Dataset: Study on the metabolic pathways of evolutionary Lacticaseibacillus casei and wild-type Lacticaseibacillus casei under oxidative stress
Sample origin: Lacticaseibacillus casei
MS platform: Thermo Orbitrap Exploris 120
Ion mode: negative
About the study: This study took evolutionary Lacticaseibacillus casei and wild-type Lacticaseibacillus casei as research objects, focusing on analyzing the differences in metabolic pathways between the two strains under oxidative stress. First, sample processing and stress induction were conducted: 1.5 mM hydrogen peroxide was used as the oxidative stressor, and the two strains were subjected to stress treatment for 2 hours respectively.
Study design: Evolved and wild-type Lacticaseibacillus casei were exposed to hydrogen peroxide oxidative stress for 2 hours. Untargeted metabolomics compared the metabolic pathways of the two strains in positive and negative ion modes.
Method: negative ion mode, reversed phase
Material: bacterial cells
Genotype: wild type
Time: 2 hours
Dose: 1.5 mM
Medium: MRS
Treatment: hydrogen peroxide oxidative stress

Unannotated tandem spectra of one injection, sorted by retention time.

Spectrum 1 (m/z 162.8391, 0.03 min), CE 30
      M/Z rel. int.
 162.8391     100.0
  91.0552       0.9
  59.0138       0.7
 119.0504       0.6
  73.0295       0.6
 127.8703       0.5

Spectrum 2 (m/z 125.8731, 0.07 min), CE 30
      M/Z rel. int.
 125.8732     100.0
  41.9984       4.8

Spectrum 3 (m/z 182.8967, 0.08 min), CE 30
      M/Z rel. int.
  94.9170     100.0
 138.9067      86.6
 154.9469       5.7
 138.9515       5.2

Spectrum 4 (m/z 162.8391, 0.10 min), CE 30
      M/Z rel. int.
 162.8391     100.0
  91.0554       0.8
  59.0137       0.7
 127.8709       0.6
  74.0331       0.5
  44.9982       0.5
  73.0296       0.5

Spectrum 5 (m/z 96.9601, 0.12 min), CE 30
      M/Z rel. int.
  96.9602     100.0
  78.9590      36.8
  44.0324       0.8

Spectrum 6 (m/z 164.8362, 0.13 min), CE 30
      M/Z rel. int.
 164.8361     100.0
 147.0451       5.0
 120.9150       2.2
 136.9322       1.7

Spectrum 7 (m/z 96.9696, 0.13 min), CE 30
      M/Z rel. int.
  96.9696     100.0
  78.9590      86.7
  70.9560       1.6

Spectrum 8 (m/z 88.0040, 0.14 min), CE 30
      M/Z rel. int.
  88.0041     100.0
  43.0189      61.6
  60.9930      29.5
  44.0140       9.8
  41.0032       6.7

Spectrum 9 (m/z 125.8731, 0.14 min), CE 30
      M/Z rel. int.
 125.8732     100.0
  41.9984       3.9
  82.0300       3.7
  81.0347       3.1

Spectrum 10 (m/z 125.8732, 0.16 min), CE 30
      M/Z rel. int.
  41.9985     100.0
  83.0501      46.0
  55.0189      37.2
 125.8736      33.6

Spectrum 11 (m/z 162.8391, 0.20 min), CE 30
      M/Z rel. int.
 162.8391     100.0
  91.0551       0.8
  59.0138       0.6
  73.0295       0.6

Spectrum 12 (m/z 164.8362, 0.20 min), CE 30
      M/Z rel. int.
 164.8362     100.0
 147.0449       3.0
 120.9148       2.3
 121.0297       1.2

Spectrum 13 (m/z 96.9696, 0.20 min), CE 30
      M/Z rel. int.
  96.9694     100.0
  78.9590      88.3
  69.0343       1.8

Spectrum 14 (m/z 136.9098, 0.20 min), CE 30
      M/Z rel. int.
  92.9199     100.0
  93.0346      14.8
  90.9043       4.2
 136.9098       2.4
  56.8926       1.2

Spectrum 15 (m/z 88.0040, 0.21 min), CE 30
      M/Z rel. int.
  88.0041     100.0
  43.0189      76.2
  60.9930      38.5
  44.0143      17.8
  41.0034       8.7

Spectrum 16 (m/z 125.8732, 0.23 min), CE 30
      M/Z rel. int.
 125.8732     100.0
  41.0144       2.9
  82.0299       2.6

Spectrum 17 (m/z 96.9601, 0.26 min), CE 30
      M/Z rel. int.
  96.9602     100.0
  78.9590      36.1
  69.0344       0.9
  74.9659       0.8

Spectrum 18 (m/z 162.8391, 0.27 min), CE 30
      M/Z rel. int.
 162.8391     100.0
  91.0556       0.6
  73.0296       0.6
 119.0504       0.5

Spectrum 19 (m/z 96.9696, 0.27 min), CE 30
      M/Z rel. int.
  96.9696     100.0
  78.9590      94.8
  87.8915       1.9

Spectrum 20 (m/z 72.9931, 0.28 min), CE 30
      M/Z rel. int.
  72.9931     100.0
  44.9982      14.2

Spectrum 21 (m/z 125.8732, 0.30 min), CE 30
      M/Z rel. int.
 125.8733     100.0
  41.9984       2.8
  53.0487       2.3

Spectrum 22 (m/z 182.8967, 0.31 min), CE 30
      M/Z rel. int.
  94.9170     100.0
 138.9069      72.6
 119.2495       5.1
 114.3381       5.1
  50.4433       4.9
 125.5031       4.9
  50.5509       4.8

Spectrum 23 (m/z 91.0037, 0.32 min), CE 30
      M/Z rel. int.
  44.9982     100.0

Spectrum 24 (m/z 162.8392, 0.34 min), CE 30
      M/Z rel. int.
 162.8391     100.0
  73.0295       0.8
  91.0553       0.7
  59.0136       0.7
 119.0509       0.6

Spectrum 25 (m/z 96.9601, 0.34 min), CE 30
      M/Z rel. int.
  96.9603     100.0
  78.9590      38.2
  83.1154       1.0

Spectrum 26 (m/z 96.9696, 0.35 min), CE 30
      M/Z rel. int.
  96.9696     100.0
  78.9590      91.6
  83.1078       2.2

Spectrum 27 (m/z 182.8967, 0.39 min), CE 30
      M/Z rel. int.
  94.9169     100.0
 138.9068      80.1
  49.0139       8.8
 118.0274       8.7
  93.8852       8.4
 138.9518       8.4

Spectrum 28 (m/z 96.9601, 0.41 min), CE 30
      M/Z rel. int.
  96.9600     100.0
  78.9590      41.2
  69.0346       0.9

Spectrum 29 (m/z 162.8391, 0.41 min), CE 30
      M/Z rel. int.
 162.8391     100.0
  91.0552       4.8
  59.0136       4.6
  74.0327       2.8
  73.0294       2.5
 156.0777       2.2
  40.0435       1.9

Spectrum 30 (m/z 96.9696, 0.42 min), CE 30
      M/Z rel. int.
  96.9696     100.0
  78.9590      99.4
  91.9406       3.1
